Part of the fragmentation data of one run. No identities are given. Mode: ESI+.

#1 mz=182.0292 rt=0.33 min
84.960(112)
113.964(135)
116.966(109)
123.042(98)
130.982(144)
131.974(54)
132.958(42)
144.997(127)
155.974(52)
159.013(1000)
159.969(51)
160.014(69)
175.008(35)
176.980(193)

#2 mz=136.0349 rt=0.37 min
55.935(28)
56.965(36)
76.933(24)
78.997(27)
91.054(24)
97.008(113)
99.003(103)
104.009(33)
111.023(25)
113.019(419)
117.959(29)
118.920(24)
122.019(1000)
136.035(327)

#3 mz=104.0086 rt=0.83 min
58.066(91)
60.987(103)
78.997(224)
84.960(49)
97.008(1000)
99.003(79)

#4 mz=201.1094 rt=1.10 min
55.021(52)
56.057(54)
65.998(52)
155.975(205)
177.956(77)
178.969(121)
180.883(60)
201.110(1000)

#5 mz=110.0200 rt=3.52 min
67.055(60)
68.943(35)
72.937(37)
77.999(131)
79.054(31)
81.070(41)
86.006(32)
87.004(1000)
88.004(54)
90.948(24)
96.009(119)
97.010(39)
100.024(21)
105.003(22)

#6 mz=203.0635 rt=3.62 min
84.960(176)
112.112(341)
129.138(253)
203.064(1000)

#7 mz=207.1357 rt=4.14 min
84.960(1000)
98.078(56)
102.970(113)
115.964(123)
125.986(127)
143.997(219)
149.059(115)
207.137(303)

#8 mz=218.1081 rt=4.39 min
91.887(70)
136.931(70)
154.941(194)
172.952(491)
190.964(95)
203.085(290)
218.109(1000)

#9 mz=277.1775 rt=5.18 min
53.017(55)
55.042(66)
63.019(49)
91.054(109)
105.070(152)
117.070(111)
180.051(65)
191.085(84)
212.945(119)
230.957(108)
233.132(140)
277.177(1000)

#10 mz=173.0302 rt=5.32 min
57.070(67)
89.940(41)
90.903(50)
99.003(106)
107.950(46)
122.019(649)
125.961(43)
130.966(53)
131.930(38)
132.004(162)
148.977(122)
149.940(110)
150.014(1000)
173.030(36)

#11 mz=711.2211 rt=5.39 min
91.867(67)
116.056(54)
131.879(53)
168.074(54)
316.085(143)
398.091(1000)
399.094(80)
416.102(300)
587.958(68)
683.699(71)

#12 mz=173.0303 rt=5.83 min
57.070(48)
63.095(24)
90.903(37)
99.003(115)
104.008(31)
118.034(33)
122.019(567)
125.136(27)
125.961(25)
130.159(41)
132.003(107)
148.977(94)
149.940(104)
150.014(1000)

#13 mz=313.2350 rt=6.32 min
232.072(67)
268.097(295)
313.235(1000)

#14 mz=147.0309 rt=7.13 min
64.928(32)
78.997(24)
97.008(33)
105.070(20)
105.954(22)
119.085(23)
122.019(55)
123.964(208)
124.015(1000)
142.026(112)
147.031(37)

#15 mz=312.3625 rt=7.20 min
123.041(67)
130.150(60)
166.186(59)
247.122(67)
248.743(57)
312.362(1000)

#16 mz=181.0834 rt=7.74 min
56.965(216)
57.935(77)
74.097(90)
91.106(59)
97.991(98)
99.064(57)
103.875(62)
111.969(80)
113.964(72)
116.972(1000)
123.042(205)
139.988(333)
140.068(746)
181.084(112)

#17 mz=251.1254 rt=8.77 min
193.084(814)
251.125(1000)

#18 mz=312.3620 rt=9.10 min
68.930(44)
88.076(48)
312.362(1000)

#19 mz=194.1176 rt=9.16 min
55.968(41)
58.066(204)
74.005(42)
135.044(653)
194.116(1000)

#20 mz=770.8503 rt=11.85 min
63.083(50)
90.977(461)
158.964(639)
226.951(1000)
289.964(53)
362.927(156)
430.913(75)

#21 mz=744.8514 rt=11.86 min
64.978(438)
90.976(56)
198.032(63)
200.952(1000)
226.951(65)
255.211(60)
294.350(54)
322.053(59)
336.926(176)
366.241(59)
377.172(59)
506.438(61)
520.119(56)
608.064(61)

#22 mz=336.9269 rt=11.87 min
64.978(1000)
90.977(35)
149.071(36)
200.952(129)
213.113(104)
218.868(49)

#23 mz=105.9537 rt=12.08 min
56.965(124)
60.987(106)
64.928(619)
64.955(260)
65.941(373)
78.997(247)
79.054(27)
83.013(27)
88.952(31)
95.049(27)
97.008(1000)
99.003(93)
103.054(22)

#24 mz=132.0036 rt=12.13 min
62.929(42)
72.937(1000)
80.993(52)
88.004(217)
89.002(84)
90.903(241)
90.948(368)
97.008(138)
98.007(54)
99.003(490)
108.958(54)
113.964(548)
115.964(39)
122.019(956)

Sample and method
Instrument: Q Exactive
Preparation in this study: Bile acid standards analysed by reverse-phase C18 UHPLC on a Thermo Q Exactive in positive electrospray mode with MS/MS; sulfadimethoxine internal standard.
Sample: material: bile acid standard mix; run type: standard; method: C18 reverse phase, positive ESI, Q Exactive
Project: ONR Primary Bile acids
